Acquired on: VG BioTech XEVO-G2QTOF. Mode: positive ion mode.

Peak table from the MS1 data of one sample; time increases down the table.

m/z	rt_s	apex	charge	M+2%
223.989	513	1.7e2	-	-
110.020	513	1.7e2	-	-
171.149	513	1.6e2	-	-
131.533	513	1.5e2	-	-
195.175	514	1.2e2	-	-
184.984	514	4.7e2	-	-
297.242	515	2.3e2	-	-
141.985	515	1.8e2	-	-
156.988	516	1.8e2	-	-
128.103	516	1.2e2	-	-
158.957	516	1.4e2	-	-
295.221	516	1.8e2	-	-
140.996	516	1.7e2	-	-
184.985	516	4.9e2	-	-
156.992	516	1.3e2	-	-
213.186	516	1.2e2	-	-
90.506	517	4.4e2	-	-
449.108	517	3.5e2	-	-
188.961	517	2.0e2	-	-
94.043	517	1.6e2	-	-
251.197	517	1.5e2	-	-
182.983	517	1.3e2	-	-
158.962	518	2.8e2	-	-
139.990	518	1.9e2	-	-
139.984	518	2.6e2	-	-
293.210	518	2.2e2	-	-
190.957	518	2.1e2	-	-
648.223	518	1.2e2	-	-
284.906	518	1.2e2	-	-
186.980	519	2.4e2	-	-
467.237	519	1.3e2	-	-
353.079	519	1.3e2	-	-
142.119	519	1.7e2	-	-
130.051	519	2.1e2	-	-
94.044	519	1.4e2	-	-
186.952	519	1.2e2	-	-
142.122	520	3.3e2	-	-
225.174	520	1.6e2	-	-
190.962	520	1.4e2	-	-
160.096	520	1.3e2	-	-
195.990	520	1.2e2	-	-
147.930	520	2.1e2	-	-
188.953	520	1.4e2	-	-
281.244	521	2.2e2	-	-
140.993	521	1.4e2	-	-
130.051	521	2.3e2	-	-
130.009	521	1.8e2	-	-
227.202	521	1.2e2	-	-
130.048	522	2.1e2	-	-
110.020	522	2.0e2	-	-
297.246	522	1.7e2	-	-
199.168	522	1.4e2	-	-
141.982	522	1.9e2	-	-
223.985	522	1.7e2	-	-
113.101	522	1.2e2	-	-
165.982	522	2.2e2	-	-
153.127	522	1.7e2	-	-
171.146	522	1.2e2	-	-
112.517	523	3.2e2	-	-
240.161	523	1.4e2	-	-
195.995	523	1.3e2	-	-
186.984	523	2.2e2	-	-
227.198	523	1.2e2	-	-
186.976	524	1.8e2	-	-
251.200	524	1.3e2	-	-
91.503	524	2.3e2	-	-
149.933	524	1.5e2	-	-
188.959	524	1.4e2	-	-
158.963	524	2.5e2	-	-
139.987	526	3.6e2	-	-
130.046	526	2.2e2	-	-
449.104	526	2.3e2	-	-
225.173	526	1.4e2	-	-
156.991	526	2.4e2	-	-
140.998	526	1.2e2	-	-
523.272	527	1.8e2	-	-
227.191	527	1.2e2	-	-
223.991	527	1.7e2	-	-
297.247	527	1.2e2	-	-
141.982	527	1.7e2	-	-
648.211	527	1.2e2	1	-
143.038	527	1.2e2	-	-
160.095	527	1.4e2	-	-
281.254	527	1.2e2	-	-
148.061	528	2.0e2	-	-
130.049	528	1.9e2	-	-
355.100	528	1.5e2	-	-
281.247	528	1.4e2	-	-
128.106	528	1.3e2	-	-
227.201	528	1.3e2	-	-
113.017	528	2.4e2	-	-
147.930	529	1.6e2	-	-
527.190	529	1.4e2	-	-
156.991	530	2.0e2	-	-
186.980	530	1.9e2	-	-
149.929	530	1.5e2	-	-
188.952	530	1.4e2	-	-
251.204	530	1.2e2	-	-
171.147	530	1.3e2	-	-
153.125	530	1.2e2	-	-
158.960	531	2.2e2	-	-
186.984	531	2.2e2	-	-
110.021	531	1.5e2	-	-
141.985	531	1.3e2	-	-
281.243	531	2.1e2	-	-
279.231	531	3.1e2	-	-
190.960	531	1.8e2	-	-
223.987	531	1.3e2	-	-
449.108	532	3.0e2	-	-
110.019	532	2.2e2	-	-
130.048	532	2.2e2	-	-
158.964	532	2.3e2	-	-
149.933	532	1.4e2	-	-
139.983	532	1.9e2	-	-
141.984	533	1.3e2	-	-
156.990	533	1.8e2	-	-
251.138	533	1.4e2	-	-
131.534	533	1.7e2	-	-
140.998	533	1.3e2	-	-
147.075	533	1.2e2	-	-
186.979	533	2.6e2	-	-
142.123	533	1.9e2	-	-
130.964	533	1.3e2	-	-
188.956	534	2.1e2	-	-
281.247	534	1.5e2	-	-
223.989	534	1.4e2	-	-
142.993	534	1.2e2	-	-
112.519	534	2.3e2	-	-
158.002	534	2.1e2	-	-
148.061	536	1.6e2	-	-
142.119	536	1.5e2	-	-
101.069	536	1.3e2	-	-
94.044	536	1.2e2	-	-
111.521	536	4.0e2	-	-
113.015	536	2.5e2	-	-
149.929	536	2.0e2	-	-
176.091	537	1.5e2	-	-
90.505	537	4.1e2	-	-
381.077	537	1.2e2	-	-
113.100	538	1.9e2	-	-
141.982	538	1.8e2	-	-
160.095	538	1.4e2	-	-
142.123	538	2.5e2	-	-
297.239	538	2.3e2	-	-
182.962	538	1.8e2	-	-
156.988	538	1.5e2	-	-
131.534	538	1.4e2	-	-
113.018	538	2.8e2	-	-
648.215	538	1.9e2	-	-
91.504	538	1.8e2	-	-
130.008	538	1.4e2	-	-
279.230	539	2.9e2	-	-
648.204	539	1.6e2	-	-
188.957	539	1.6e2	-	-
227.201	539	1.6e2	-	-
190.957	539	1.6e2	-	-
449.107	540	2.6e2	-	-
85.076	540	1.2e2	-	-
224.167	540	4.6e2	-	-
188.961	540	1.2e2	-	-
158.964	540	2.2e2	-	-
240.156	540	1.3e2	-	-
195.994	541	1.3e2	-	-
186.980	541	2.4e2	-	-
149.933	541	1.5e2	-	-
225.179	541	1.3e2	-	-
182.965	541	1.2e2	-	-
456.678	541	1.2e2	-	-
130.050	541	2.3e2	-	-
158.002	541	2.2e2	-	-
648.213	542	1.3e2	-	-
297.247	542	1.6e2	-	-
112.516	542	2.5e2	-	-
130.048	542	2.1e2	-	-
279.225	542	1.4e2	-	-
147.930	543	1.9e2	-	-
184.987	543	4.4e2	-	-
188.957	543	1.8e2	-	-
456.686	543	1.8e2	-	-
223.984	543	2.0e2	-	-
225.188	543	1.6e2	-	-
163.038	543	4.8e2	-	-
279.237	543	2.3e2	-	-
281.247	543	1.9e2	-	-
153.127	543	1.2e2	-	-
195.995	544	2.0e2	-	-
147.932	544	1.4e2	-	-
223.989	544	1.6e2	-	-
90.509	545	2.0e2	-	-
130.008	545	1.3e2	-	-
111.521	546	3.7e2	-	-
91.504	546	3.2e2	-	-
110.020	546	3.0e2	-	-
113.018	546	2.9e2	-	-
142.125	546	2.5e2	-	-
109.521	546	2.2e2	-	-
199.173	546	1.6e2	-	-
85.076	546	1.3e2	-	-
141.984	547	2.0e2	-	-
112.520	547	2.6e2	-	-
284.324	547	2.1e2	-	-
90.504	547	3.1e2	-	-
195.992	547	1.6e2	-	-
156.987	547	1.3e2	-	-
279.231	547	2.2e2	-	-
149.934	547	1.5e2	-	-
142.121	548	2.6e2	-	-
94.044	548	2.1e2	-	-
156.991	548	1.7e2	-	-
163.034	548	1.4e2	-	-
160.097	548	1.3e2	-	-
520.346	548	2.5e2	-	-
182.962	548	1.6e2	-	-
149.929	548	1.6e2	-	-
153.129	548	1.4e2	-	-
509.188	548	1.2e2	-	-
163.040	549	4.8e2	-	-
284.332	549	2.9e2	-	-
90.505	549	3.4e2	-	-
131.531	549	1.8e2	-	-
91.506	550	1.9e2	-	-
149.927	550	1.6e2	-	-
225.198	550	1.2e2	-	-
147.074	550	1.2e2	-	-
213.188	550	1.2e2	-	-
186.988	550	1.2e2	-	-
128.107	550	1.8e2	-	-
449.109	550	2.6e2	-	-
139.988	550	4.6e2	-	-
255.229	550	1.8e2	-	-
381.081	550	1.2e2	-	-
130.049	551	2.4e2	-	-
241.212	551	1.2e2	-	-
353.268	551	3.5e2	-	-
90.507	551	3.2e2	-	-
158.957	551	1.5e2	-	-
227.203	551	1.2e2	-	-
188.956	551	1.3e2	-	-
141.985	551	1.3e2	-	-
160.095	551	1.2e2	-	-
449.100	552	3.4e2	-	-
190.960	552	2.8e2	-	-
94.045	552	1.7e2	-	-
241.214	552	1.9e2	-	-
151.034	552	1.2e2	-	-
140.995	552	2.4e2	-	-
648.208	553	1.7e2	-	-
353.273	553	3.4e2	-	-
147.930	553	1.5e2	-	-
171.151	553	1.2e2	-	-
225.194	553	1.5e2	-	-
141.984	554	2.0e2	-	-
188.958	554	1.4e2	-	-
297.242	554	1.6e2	-	-
113.103	554	1.5e2	-	-
251.138	554	1.9e2	-	-
163.035	554	2.2e2	-	-
158.962	554	1.6e2	-	-
101.072	554	1.2e2	-	-
353.263	555	2.2e2	-	-
284.911	555	1.5e2	-	-
223.989	555	2.3e2	-	-
110.021	555	2.2e2	-	-
153.126	555	1.3e2	-	-
261.220	555	1.2e2	-	-
140.992	555	1.8e2	-	-
149.932	555	1.2e2	-	-
156.991	555	2.2e2	-	-
141.980	555	1.4e2	-	-
186.979	557	2.7e2	-	-
130.052	557	2.4e2	-	-
335.197	557	1.2e2	-	-
449.112	558	2.6e2	-	-
158.959	558	2.2e2	-	-
279.228	558	1.7e2	-	-
151.035	558	1.3e2	-	-
190.958	558	2.3e2	-	-
113.015	558	2.5e2	-	-
156.988	558	1.5e2	-	-
182.963	558	1.2e2	-	-
91.505	559	2.2e2	-	-
648.204	559	1.2e2	-	-
449.105	559	3.5e2	-	-
160.983	559	1.5e2	-	-
149.933	560	1.3e2	-	-
158.963	560	1.3e2	-	-
279.228	560	1.4e2	-	-
113.018	560	2.0e2	-	-
225.171	560	1.2e2	-	-
112.520	561	2.8e2	-	-
225.189	561	1.8e2	-	-
171.146	561	1.3e2	-	-
176.089	561	1.2e2	-	-
326.372	561	3.1e2	-	-
130.049	561	2.2e2	-	-
449.120	561	2.6e2	-	-
520.347	561	1.9e2	-	-
182.987	561	1.4e2	-	-
279.233	561	2.7e2	-	-
148.059	561	1.5e2	-	-
128.107	561	1.3e2	-	-
111.519	562	3.4e2	-	-
326.379	562	3.8e2	-	-
250.962	562	1.4e2	-	-
182.964	562	1.5e2	-	-
190.953	562	1.2e2	-	-
326.385	563	3.0e2	-	-
255.241	563	1.4e2	-	-
240.160	563	1.3e2	-	-
186.977	563	1.9e2	-	-
140.994	563	1.3e2	-	-
101.070	563	1.2e2	-	-
279.236	564	1.6e2	-	-
355.105	564	1.5e2	-	-
297.248	564	1.4e2	-	-
158.964	564	1.6e2	-	-
171.149	564	1.3e2	-	-
186.982	565	2.8e2	-	-
142.125	565	1.9e2	-	-
449.115	565	2.1e2	-	-
151.035	565	2.0e2	-	-
284.909	565	1.9e2	-	-
188.957	565	1.6e2	-	-
527.197	565	1.2e2	-	-
156.991	565	2.1e2	-	-
449.100	566	2.3e2	-	-
190.959	566	2.2e2	-	-
648.206	566	1.2e2	-	-
160.097	566	1.6e2	-	-
279.232	567	2.5e2	-	-
148.060	567	1.9e2	-	-
149.931	567	1.9e2	-	-
142.989	567	1.7e2	-	-
142.123	568	1.5e2	-	-
91.502	568	2.1e2	-	-
223.991	568	2.0e2	-	-
130.008	568	1.2e2	-	-
130.050	568	2.2e2	-	-
297.245	568	1.8e2	-	-
190.955	568	1.7e2	-	-
156.988	568	1.6e2	-	-
110.020	569	2.5e2	-	-
128.107	569	1.7e2	-	-
112.519	569	1.8e2	-	-
279.223	569	1.4e2	-	-
281.248	569	2.3e2	-	-
94.044	569	1.9e2	-	-
140.994	570	1.7e2	-	-
131.531	570	1.7e2	-	-
381.080	570	1.3e2	-	-
223.986	570	1.9e2	-	-
112.517	571	1.7e2	-	-
195.993	571	1.4e2	-	-
297.236	571	1.2e2	-	-
91.502	571	2.3e2	-	-
158.000	571	1.7e2	-	-
160.097	571	1.6e2	-	-
648.211	571	1.3e2	-	-
182.960	571	1.9e2	-	-
188.952	571	1.7e2	-	-
147.931	571	1.9e2	-	-
176.092	571	1.3e2	-	-
225.196	572	1.4e2	-	-
140.995	572	2.4e2	-	-
223.992	572	1.6e2	-	-
153.128	572	1.5e2	-	-
255.233	572	2.5e2	-	-
112.521	572	1.9e2	-	-
141.981	572	1.7e2	-	-
185.987	572	1.3e2	-	-
279.229	572	3.1e2	-	-
158.960	572	2.1e2	-	-
131.535	572	1.6e2	-	-
130.053	572	1.2e2	-	-
186.981	573	3.8e2	-	-
225.166	573	1.2e2	-	-
449.114	573	2.5e2	-	-
91.505	573	2.6e2	-	-
190.953	573	1.7e2	-	-
110.017	573	1.7e2	-	-
130.048	573	2.0e2	-	-
279.234	574	2.7e2	-	-
370.406	574	2.0e2	-	-
353.087	574	1.4e2	-	-
141.984	574	2.5e2	-	-
151.034	574	1.7e2	-	-
163.038	574	5.0e2	-	-
113.100	574	1.2e2	-	-
354.403	575	4.2e2	-	-
160.093	575	1.4e2	-	-
104.106	575	1.3e2	-	-
190.957	575	1.2e2	-	-
131.533	575	2.3e2	-	-
140.997	576	1.6e2	-	-
142.991	576	1.3e2	-	-
139.993	576	1.5e2	-	-
449.107	578	3.4e2	-	-
158.004	578	1.2e2	-	-
101.071	578	1.6e2	-	-
381.082	578	1.6e2	-	-
